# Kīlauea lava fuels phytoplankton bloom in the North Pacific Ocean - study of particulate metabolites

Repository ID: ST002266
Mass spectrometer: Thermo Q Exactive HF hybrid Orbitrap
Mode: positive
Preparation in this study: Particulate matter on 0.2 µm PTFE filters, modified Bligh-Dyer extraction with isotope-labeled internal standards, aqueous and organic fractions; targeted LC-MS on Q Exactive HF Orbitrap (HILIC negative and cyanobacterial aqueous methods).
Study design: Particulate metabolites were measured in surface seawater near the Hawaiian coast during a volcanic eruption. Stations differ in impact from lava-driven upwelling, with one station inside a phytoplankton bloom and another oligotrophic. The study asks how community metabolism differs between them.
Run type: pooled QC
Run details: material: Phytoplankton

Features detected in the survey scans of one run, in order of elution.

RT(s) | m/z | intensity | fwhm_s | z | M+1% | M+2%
154 | 111.021 | 5.6e5 | 45 | - | - | -
154 | 172.996 | 5.2e4 | 30 | - | - | -
154 | 214.900 | 5.0e4 | 7 | - | - | -
155 | 216.096 | 1.6e5 | 2 | - | - | -
155 | 245.186 | 6.5e4 | 4 | - | - | -
155 | 111.522 | 4.6e4 | 2 | - | - | -
155 | 165.046 | 3.6e4 | 21 | - | - | -
155 | 198.185 | 3.4e4 | 9 | - | - | -
155 | 141.983 | 8.7e4 | 5 | - | - | -
155 | 241.227 | 4.5e4 | 3 | - | - | -
155 | 109.042 | 3.3e4 | 34 | - | - | -
156 | 323.091 | 3.1e4 | 30 | - | - | -
156 | 295.165 | 3.6e4 | 4 | - | - | -
157 | 216.095 | 1.6e5 | 6 | - | - | -
157 | 180.575 | 3.4e4 | 5 | - | - | -
157 | 185.117 | 3.1e4 | 16 | - | - | -
157 | 167.055 | 1.1e5 | 3 | - | - | -
157 | 91.028 | 9.8e4 | 211 | - | - | -
157 | 214.064 | 5.5e4 | 9 | - | - | -
157 | 111.522 | 4.5e4 | 3 | - | - | -
158 | 188.563 | 1.3e5 | 21 | - | - | -
158 | 190.071 | 5.5e4 | 3 | - | - | -
158 | 149.045 | 5.2e4 | 4 | - | - | -
158 | 206.067 | 6.1e4 | 5 | - | - | -
159 | 111.522 | 4.8e4 | 4 | - | - | -
159 | 102.013 | 1.7e5 | 228 | - | - | -
159 | 216.096 | 1.6e5 | 7 | - | - | -
159 | 141.983 | 8.4e4 | 5 | - | - | -
159 | 229.072 | 5.3e4 | 160 | - | - | -
159 | 101.097 | 4.2e4 | 151 | - | - | -
160 | 99.014 | 8.5e4 | 10 | - | - | -
161 | 159.006 | 3.7e4 | 222 | - | - | -
161 | 159.011 | 6.1e4 | 47 | - | - | -
161 | 198.001 | 3.6e4 | 184 | - | - | -
162 | 157.086 | 6.4e4 | 4 | - | - | -
162 | 214.064 | 5.3e4 | 5 | - | - | -
162 | 245.915 | 3.3e4 | 94 | - | - | -
162 | 121.027 | 3.3e4 | 98 | - | - | -
163 | 148.018 | 4.1e5 | 262 | - | - | -
163 | 141.983 | 7.0e4 | 3 | - | - | -
164 | 158.003 | 7.4e5 | 142 | - | - | -
164 | 214.115 | 5.5e4 | 12 | - | - | -
164 | 173.959 | 3.1e4 | 36 | - | - | -
165 | 216.096 | 1.6e5 | 5 | - | - | -
165 | 141.983 | 8.6e4 | 1 | - | - | -
165 | 99.014 | 8.3e4 | 2 | - | - | -
166 | 141.983 | 8.3e4 | 1 | - | - | -
166 | 245.096 | 3.9e4 | 158 | - | - | -
167 | 171.101 | 4.9e4 | 11 | - | - | -
167 | 119.086 | 4.1e4 | 6 | - | - | -
167 | 160.987 | 3.8e4 | 143 | - | - | -
167 | 371.228 | 1.0e5 | 5 | 1 | 21 | -
167 | 416.285 | 7.5e4 | 5 | - | - | -
168 | 388.254 | 7.6e5 | 5 | 1 | 17 | -
168 | 393.209 | 7.6e4 | 5 | - | - | -
168 | 141.983 | 9.6e4 | 3 | - | - | -
168 | 99.014 | 7.4e4 | 3 | - | - | -
169 | 111.522 | 4.5e4 | 10 | - | - | -
169 | 214.115 | 4.8e4 | 11 | - | - | -
170 | 214.063 | 3.7e4 | 4 | - | - | -
170 | 122.019 | 4.1e5 | 177 | - | - | -
170 | 176.013 | 2.4e5 | 310 | - | - | -
170 | 99.014 | 7.5e4 | 3 | - | - | -
170 | 263.926 | 4.3e4 | 73 | - | - | -
170 | 150.014 | 4.5e5 | 211 | - | - | -
170 | 216.095 | 1.4e5 | 14 | - | - | -
170 | 184.485 | 3.1e4 | 24 | - | - | -
171 | 141.983 | 6.7e4 | 1 | - | - | -
172 | 199.997 | 4.3e4 | 150 | - | - | -
173 | 149.023 | 3.7e5 | 19 | - | - | -
173 | 157.086 | 5.0e4 | 5 | - | - | -
174 | 99.014 | 7.2e4 | 2 | - | - | -
174 | 402.233 | 6.2e4 | 4 | - | - | -
174 | 172.996 | 4.1e4 | 13 | - | - | -
174 | 214.064 | 4.0e4 | 5 | - | - | -
174 | 111.522 | 4.5e4 | 5 | - | - | -
175 | 329.134 | 3.8e4 | 3 | - | - | -
175 | 146.093 | 3.3e4 | 4 | - | - | -
176 | 99.014 | 7.6e4 | 3 | - | - | -
176 | 141.983 | 7.4e4 | 2 | - | - | -
177 | 157.086 | 5.4e4 | 3 | - | - | -
178 | 208.191 | 9.1e4 | 5 | - | - | -
178 | 141.983 | 7.3e4 | 3 | - | - | -
178 | 107.071 | 5.9e4 | 5 | - | - | -
179 | 185.115 | 2.0e5 | 4 | - | - | -
179 | 180.159 | 5.8e4 | 4 | - | - | -
179 | 214.115 | 4.3e4 | 3 | - | - | -
179 | 111.522 | 3.8e4 | 2 | - | - | -
179 | 163.133 | 5.1e5 | 4 | 1 | 8 | -
179 | 119.086 | 4.4e4 | 10 | - | - | -
180 | 190.032 | 6.8e4 | 4 | - | - | -
180 | 157.086 | 5.4e4 | 1 | - | - | -
180 | 141.983 | 6.6e4 | 1 | - | - | -
180 | 207.059 | 3.0e4 | 3 | - | - | -
181 | 325.176 | 7.5e4 | 4 | 1 | 21 | -
181 | 216.095 | 1.6e5 | 25 | - | - | -
182 | 141.983 | 7.7e4 | 20 | - | - | -
183 | 111.522 | 4.4e4 | 3 | - | - | -
183 | 151.089 | 6.4e4 | 5 | - | - | -
183 | 447.347 | 3.4e4 | 17 | - | - | -
